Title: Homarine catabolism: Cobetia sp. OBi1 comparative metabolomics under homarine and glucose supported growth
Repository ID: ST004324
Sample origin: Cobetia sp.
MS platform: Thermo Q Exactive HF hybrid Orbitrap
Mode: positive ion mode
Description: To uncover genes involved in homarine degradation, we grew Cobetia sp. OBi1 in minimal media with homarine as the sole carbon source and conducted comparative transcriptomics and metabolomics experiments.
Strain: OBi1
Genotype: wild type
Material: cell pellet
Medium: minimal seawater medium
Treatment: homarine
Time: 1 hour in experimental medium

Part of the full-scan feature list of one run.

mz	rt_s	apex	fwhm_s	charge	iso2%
307.911	261	1.6e5	15	-	-
383.153	269	1.9e5	37	-	-
124.039	270	1.6e5	23	-	-
87.092	272	3.2e5	97	-	-
116.107	273	1.2e5	79	-	-
141.113	273	9.9e4	7	-	-
105.043	274	9.1e4	30	-	-
276.196	275	1.1e5	312	-	-
83.061	276	7.9e6	440	1	-
92.037	280	4.9e5	560	-	-
269.101	280	2.9e5	10	-	-
563.142	280	1.2e5	24	-	-
268.104	281	2.5e7	26	1	1
273.089	281	1.3e7	25	1	1
250.988	281	1.0e6	309	-	-
272.092	281	3.9e5	25	-	-
292.014	281	1.3e5	214	-	-
141.113	282	9.3e4	13	-	-
142.050	288	3.0e5	27	-	-
220.118	289	3.0e5	64	1	-
140.050	289	1.7e5	25	-	-
355.934	289	9.6e4	31	-	-
136.062	292	3.0e7	24	1	-
141.047	292	6.0e6	26	-	-
137.059	292	5.3e5	24	1	-
386.042	292	1.7e5	26	1	-
431.100	292	1.6e5	26	1	-
119.035	292	1.6e5	28	1	-
235.913	292	1.1e5	32	-	-
160.062	292	9.8e4	27	-	-
166.086	295	4.5e5	28	-	-
62.061	295	2.4e5	52	-	-
120.081	299	2.7e5	26	-	-
257.113	299	6.1e5	24	1	-
144.982	301	1.2e6	37	-	-
124.039	301	2.3e5	45	-	-
234.077	301	1.4e5	37	-	-
367.094	302	2.2e5	31	-	-
296.046	305	1.0e6	42	-	-
174.136	305	1.6e5	23	-	-
89.108	305	1.5e5	33	-	-
146.980	306	5.3e5	38	-	-
354.099	306	9.4e4	41	-	-
341.104	308	2.6e5	33	-	-
233.915	308	1.4e5	32	-	-
353.936	309	2.3e5	31	-	-
78.034	310	1.0e5	5	-	-
64.016	311	1.9e5	70	-	-
273.109	313	4.4e5	9	-	-
405.152	314	6.4e5	9	1	-
78.034	314	2.0e5	4	-	-
176.011	314	9.2e4	9	-	-
410.137	315	3.1e5	12	-	-
308.161	316	1.3e5	28	-	-
297.085	317	8.4e5	52	1	-
60.064	317	1.5e5	67	-	-
183.113	317	1.3e5	5	-	-
95.024	317	1.2e5	310	-	-
138.097	319	1.5e5	7	-	-
78.034	320	4.1e5	6	-	-
138.009	320	2.0e5	11	-	-
138.173	321	2.9e5	23	-	-
138.140	321	2.1e5	14	-	-
79.042	321	1.8e5	10	-	-
130.159	321	1.6e5	314	-	-
137.903	322	2.2e5	12	-	-
138.205	322	1.7e5	12	-	-
97.048	323	1.1e5	5	-	-
138.012	327	2.1e5	21	-	-
98.090	327	1.9e5	6	-	-
160.037	328	8.0e5	57	-	-
138.092	328	2.8e5	10	-	-
138.099	328	2.4e5	16	-	-
79.042	329	2.7e5	13	-	-
137.634	331	1.2e6	37	3	-
138.477	331	1.1e6	37	-	-
78.035	331	6.4e5	19	-	-
96.072	331	1.7e5	31	-	-
138.142	332	2.8e5	6	-	-
199.127	332	2.7e5	44	-	-
139.123	332	2.0e5	5	-	-
278.112	332	1.7e5	9	-	-
97.048	335	1.3e5	8	-	-
119.061	337	3.2e6	25	-	-
278.121	337	2.6e6	30	-	-
92.050	337	4.1e5	31	-	-
413.154	337	2.7e5	16	-	-
232.116	338	7.4e5	28	-	-
138.174	338	4.9e5	24	-	-
138.139	338	4.6e5	12	-	-
91.042	338	4.5e5	33	-	-
227.041	338	2.6e5	18	-	-
98.091	338	2.6e5	24	-	-
95.063	339	3.2e5	23	-	-
93.058	340	1.5e6	38	-	-
79.042	340	3.4e5	17	-	-
278.112	340	2.0e5	16	-	-
279.127	341	9.9e5	28	1	-
152.071	341	2.0e5	17	-	-
106.065	341	1.2e5	18	-	-
